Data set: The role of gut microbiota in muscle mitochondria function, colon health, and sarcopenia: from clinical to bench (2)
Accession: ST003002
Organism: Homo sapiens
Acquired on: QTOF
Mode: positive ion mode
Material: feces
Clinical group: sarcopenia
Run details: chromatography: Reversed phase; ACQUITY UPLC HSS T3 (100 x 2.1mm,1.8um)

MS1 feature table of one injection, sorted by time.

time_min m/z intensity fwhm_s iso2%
7.26 457.255 1.3e3 3 -
7.26 301.182 5.5e2 4 -
7.26 197.132 3.9e2 2 -
7.26 223.148 3.9e2 2 -
7.26 297.242 3.4e2 4 -
7.27 283.170 4.6e2 2 -
7.27 240.987 3.3e2 20 -
7.27 443.287 6.1e2 3 -
7.27 515.333 2.9e2 3 -
7.29 256.964 1.4e3 121 -
7.29 305.174 6.5e2 4 -
7.30 306.182 5.0e2 3 -
7.30 258.278 4.6e2 3 -
7.31 475.303 4.5e2 2 -
7.31 535.269 3.5e2 9 -
7.31 81.070 3.0e2 6 -
7.32 275.201 4.9e2 7 -
7.32 130.159 4.5e2 51 -
7.32 390.357 9.3e2 4 -
7.32 99.980 2.7e2 4 -
7.34 288.159 1.4e3 3 -
7.34 432.238 9.2e2 3 -
7.34 305.210 4.8e2 3 -
7.35 453.167 5.4e2 2 -
7.35 409.309 3.7e2 2 -
7.36 119.085 9.0e2 2 -
7.36 485.322 7.9e2 4 -
7.36 338.967 5.2e2 26 -
7.37 337.235 3.2e2 6 -
7.38 281.247 3.8e2 6 -
7.38 297.242 3.4e2 2 -
7.39 545.311 3.9e2 3 -
7.40 443.288 7.7e2 3 -
7.40 421.306 5.5e2 2 -
7.40 403.295 4.1e2 2 -
7.42 298.144 7.8e2 3 -
7.42 135.044 5.9e2 4 -
7.43 569.206 3.5e2 2 -
7.45 535.322 3.3e2 6 -
7.47 310.141 1.3e3 3 -
7.47 531.228 1.5e3 2 -
7.47 253.215 4.0e2 3 -
7.47 593.332 3.0e2 3 -
7.48 251.200 6.0e2 7 -
7.49 581.237 7.3e2 3 -
7.49 583.253 6.7e2 4 -
7.50 291.193 9.3e2 25 -
7.50 364.269 3.5e2 6 -
7.50 286.238 3.0e2 4 -
7.50 307.190 2.9e2 3 -
7.51 269.211 1.1e3 7 -
7.51 107.967 3.8e2 26 -
7.52 297.242 3.8e2 6 -
7.52 337.235 3.3e2 4 -
7.52 281.247 5.2e2 6 -
7.53 347.183 2.8e2 3 -
7.55 357.279 8.7e2 3 -
7.56 300.290 7.1e2 7 -
7.56 675.541 6.5e2 3 -
7.57 421.317 1.3e3 4 -
7.57 474.227 1.1e3 3 -
7.57 789.465 7.7e2 2 -
7.57 434.312 5.1e2 3 -
7.57 282.279 5.0e2 3 -
7.59 371.327 9.9e2 4 -
7.59 407.302 6.5e2 3 -
7.62 290.175 1.5e3 3 -
7.62 559.279 5.8e2 2 -
7.63 81.070 3.0e2 5 -
7.64 426.261 7.5e2 4 -
7.64 450.404 3.5e2 3 -
7.64 519.328 3.1e2 2 -
7.65 429.239 1.5e3 3 -
7.65 819.514 1.3e3 3 -
7.65 408.310 9.9e2 3 -
7.65 449.334 5.7e2 2 -
7.65 309.257 5.3e2 3 -
7.66 498.243 7.7e2 3 -
7.67 298.144 5.4e2 3 -
7.68 269.211 1.1e3 22 -
7.69 545.311 7.9e2 3 -
7.69 302.175 6.0e2 2 -
7.71 694.139 2.8e2 4 -
7.72 846.439 7.7e2 2 -
7.72 295.117 5.5e2 3 -
7.73 460.269 1.5e3 4 -
7.73 473.264 8.9e2 4 -
7.73 446.254 8.2e2 4 -
7.73 107.086 6.7e2 4 -
7.73 397.200 5.8e2 3 -
7.76 547.327 7.0e2 3 -
7.78 423.325 1.2e3 3 -
7.78 291.194 9.6e2 19 -
7.78 333.203 7.0e2 40 -
7.78 441.335 3.8e2 2 -
7.78 459.345 3.6e2 3 -
7.79 406.295 9.7e2 3 -
7.79 411.250 6.9e2 3 -
7.79 251.200 6.7e2 22 -
7.79 389.269 5.4e2 2 -
